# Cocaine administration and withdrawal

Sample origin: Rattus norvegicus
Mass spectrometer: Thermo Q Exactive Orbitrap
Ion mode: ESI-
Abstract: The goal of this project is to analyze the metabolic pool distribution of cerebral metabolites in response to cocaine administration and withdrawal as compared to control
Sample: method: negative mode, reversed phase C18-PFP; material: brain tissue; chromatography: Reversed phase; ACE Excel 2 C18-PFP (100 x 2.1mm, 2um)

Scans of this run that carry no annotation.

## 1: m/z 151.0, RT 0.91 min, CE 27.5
74.0 ... 7; 108.0 ... 89; 151.0 ... 999

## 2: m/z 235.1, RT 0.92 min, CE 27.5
78.9 ... 24; 80.4 ... 42; 81.0 ... 57; 106.9 ... 737; 124.0 ... 999; 125.0 ... 45; 127.0 ... 151; 153.1 ... 74; 171.0 ... 341; 172.0 ... 26; 190.0 ... 78; 190.9 ... 44; 207.1 ... 38; 220.0 ... 27; 235.0 ... 302

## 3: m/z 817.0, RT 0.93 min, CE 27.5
323.1 ... 30; 341.0 ... 147; 425.1 ... 35; 503.0 ... 385; 545.3 ... 91; 586.5 ... 22; 587.2 ... 122; 604.9 ... 237; 647.1 ... 42; 665.1 ... 999

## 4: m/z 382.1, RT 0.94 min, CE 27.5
115.0 ... 49; 134.0 ... 138; 206.0 ... 999; 207.1 ... 75; 232.1 ... 33; 250.0 ... 292; 251.0 ... 27; 266.0 ... 151; 364.0 ... 43

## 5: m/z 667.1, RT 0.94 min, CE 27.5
221.2 ... 33; 323.1 ... 99; 324.3 ... 55; 341.0 ... 645; 341.9 ... 330; 383.2 ... 35; 424.9 ... 161; 425.9 ... 91; 503.0 ... 999; 504.1 ... 738; 545.4 ... 68; 546.2 ... 80; 587.2 ... 72; 588.1 ... 110; 604.9 ... 147; 605.9 ... 190

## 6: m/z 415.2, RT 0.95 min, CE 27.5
124.9 ... 26; 131.0 ... 44; 143.1 ... 182; 149.0 ... 29; 161.0 ... 206; 179.0 ... 999; 221.0 ... 101; 235.0 ... 118; 253.1 ... 416; 263.1 ... 38; 280.9 ... 58; 323.1 ... 24; 341.0 ... 32; 354.8 ... 38

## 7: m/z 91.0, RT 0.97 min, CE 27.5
58.9 ... 63; 71.0 ... 106; 89.0 ... 53; 90.9 ... 999

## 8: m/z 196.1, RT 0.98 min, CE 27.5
71.9 ... 26; 78.8 ... 481; 109.0 ... 23; 134.0 ... 82; 135.1 ... 344; 152.0 ... 534; 177.0 ... 32; 178.9 ... 999

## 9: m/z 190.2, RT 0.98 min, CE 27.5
89.0 ... 71; 146.1 ... 999

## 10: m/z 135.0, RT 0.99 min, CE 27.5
91.0 ... 999; 135.0 ... 488

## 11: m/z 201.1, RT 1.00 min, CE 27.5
156.1 ... 999; 183.0 ... 23

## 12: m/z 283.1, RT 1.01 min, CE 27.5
150.9 ... 999; 152.0 ... 55

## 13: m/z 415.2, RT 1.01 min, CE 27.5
130.9 ... 65; 142.9 ... 112; 161.0 ... 128; 178.9 ... 999; 179.9 ... 43; 185.1 ... 22; 221.1 ... 303; 235.1 ... 72; 250.9 ... 37; 253.1 ... 79; 262.9 ... 30; 280.8 ... 161; 323.1 ... 103; 340.9 ... 113; 366.1 ... 26; 378.3 ... 53; 379.1 ... 23; 396.1 ... 60; 397.1 ... 24

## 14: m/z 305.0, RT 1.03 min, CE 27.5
110.9 ... 999

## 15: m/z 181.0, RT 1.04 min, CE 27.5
122.0 ... 51; 137.0 ... 45; 138.0 ... 904; 139.0 ... 56; 180.9 ... 999

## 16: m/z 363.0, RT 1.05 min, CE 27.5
181.0 ... 999

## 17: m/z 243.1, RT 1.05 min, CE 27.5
152.9 ... 999; 182.9 ... 162

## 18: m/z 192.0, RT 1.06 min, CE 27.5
148.0 ... 999

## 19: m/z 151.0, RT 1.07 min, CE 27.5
50.1 ... 102; 99.9 ... 138; 136.0 ... 6; 150.9 ... 999

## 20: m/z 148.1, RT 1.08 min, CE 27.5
100.1 ... 8; 103.9 ... 5; 119.0 ... 24; 120.0 ... 34; 129.0 ... 11; 130.0 ... 13; 147.9 ... 999

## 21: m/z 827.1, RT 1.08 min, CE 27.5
305.1 ... 26; 323.0 ... 999; 443.1 ... 39; 502.9 ... 340; 545.3 ... 191; 586.9 ... 402; 604.3 ... 32; 605.0 ... 57; 665.0 ... 832; 707.3 ... 215; 749.2 ... 262; 767.0 ... 133; 809.1 ... 41

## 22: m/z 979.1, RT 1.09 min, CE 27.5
323.2 ... 70; 503.0 ... 41; 587.0 ... 32; 664.9 ... 212; 707.4 ... 53; 749.2 ... 49; 767.1 ... 40; 827.0 ... 999

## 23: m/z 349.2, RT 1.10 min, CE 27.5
145.1 ... 33; 187.0 ... 695; 259.1 ... 999; 289.2 ... 26; 313.2 ... 21; 331.1 ... 26

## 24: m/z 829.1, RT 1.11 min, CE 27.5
323.1 ... 179; 324.1 ... 38; 340.9 ... 169; 342.0 ... 29; 424.8 ... 66; 502.9 ... 476; 504.1 ... 153; 545.2 ... 138; 546.3 ... 47; 586.3 ... 21; 587.0 ... 153; 588.1 ... 55; 604.4 ... 29; 605.0 ... 250; 606.0 ... 88; 665.1 ... 999; 666.2 ... 295; 707.3 ... 84; 708.2 ... 55; 749.1 ... 110; 750.2 ... 54; 767.0 ... 129; 768.0 ... 34; 809.0 ... 25

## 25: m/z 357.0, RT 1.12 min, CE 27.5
277.0 ... 999; 278.1 ... 127

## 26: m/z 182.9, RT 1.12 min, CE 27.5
165.0 ... 999

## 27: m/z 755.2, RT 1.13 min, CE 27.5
272.9 ... 61; 408.0 ... 999; 409.0 ... 71; 426.0 ... 65; 488.0 ... 32; 620.1 ... 28

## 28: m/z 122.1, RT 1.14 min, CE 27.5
77.1 ... 9; 78.0 ... 75; 121.9 ... 999

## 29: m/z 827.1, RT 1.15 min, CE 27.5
341.0 ... 122; 383.1 ... 56; 442.3 ... 21; 443.0 ... 86; 485.1 ... 64; 503.0 ... 568; 545.2 ... 34; 586.9 ... 143; 604.9 ... 44; 665.1 ... 999; 707.3 ... 114; 748.9 ... 355; 766.4 ... 24; 767.1 ... 187

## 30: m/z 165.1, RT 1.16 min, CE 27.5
120.9 ... 20; 137.0 ... 840; 138.1 ... 55; 148.9 ... 23; 164.9 ... 999

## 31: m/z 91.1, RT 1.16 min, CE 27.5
59.0 ... 61; 71.0 ... 100; 88.9 ... 51; 90.9 ... 999

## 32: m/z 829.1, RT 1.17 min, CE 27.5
323.1 ... 414; 324.2 ... 140; 340.9 ... 107; 342.0 ... 51; 383.2 ... 37; 425.3 ... 21; 442.8 ... 65; 444.0 ... 51; 485.1 ... 35; 502.4 ... 60; 503.0 ... 495; 504.2 ... 331; 545.2 ... 87; 546.3 ... 65; 587.0 ... 281; 588.1 ... 215; 604.9 ... 96; 605.9 ... 62; 647.2 ... 23; 665.0 ... 999; 666.1 ... 927; 707.3 ... 69; 708.3 ... 116; 749.0 ... 193; 750.1 ... 286; 766.8 ... 142; 768.0 ... 187; 809.0 ... 38; 810.2 ... 28

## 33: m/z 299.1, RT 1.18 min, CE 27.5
167.0 ... 999; 168.1 ... 24

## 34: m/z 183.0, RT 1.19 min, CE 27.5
164.9 ... 999

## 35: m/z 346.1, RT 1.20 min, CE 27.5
211.1 ... 999

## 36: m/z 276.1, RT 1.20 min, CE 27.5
101.1 ... 443; 114.0 ... 379; 156.1 ... 90; 161.0 ... 937; 186.0 ... 999; 187.2 ... 21; 214.0 ... 23; 216.0 ... 69; 257.7 ... 125; 258.4 ... 22

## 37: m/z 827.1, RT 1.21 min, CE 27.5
341.0 ... 147; 383.2 ... 56; 442.7 ... 91; 485.1 ... 49; 503.0 ... 554; 545.2 ... 74; 586.9 ... 129; 604.8 ... 103; 665.1 ... 999; 707.3 ... 114; 748.4 ... 30; 749.1 ... 329; 767.0 ... 203

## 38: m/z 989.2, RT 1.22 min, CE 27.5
323.1 ... 262; 502.9 ... 82; 586.9 ... 72; 604.9 ... 51; 665.0 ... 441; 707.3 ... 143; 749.2 ... 100; 766.9 ... 73; 827.0 ... 999; 827.6 ... 81; 869.4 ... 105; 911.2 ... 96; 929.2 ... 31

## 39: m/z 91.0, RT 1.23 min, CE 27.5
59.0 ... 74; 71.0 ... 112; 89.0 ... 58; 91.0 ... 999

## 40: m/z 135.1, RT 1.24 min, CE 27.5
91.0 ... 26; 92.0 ... 44; 134.9 ... 999
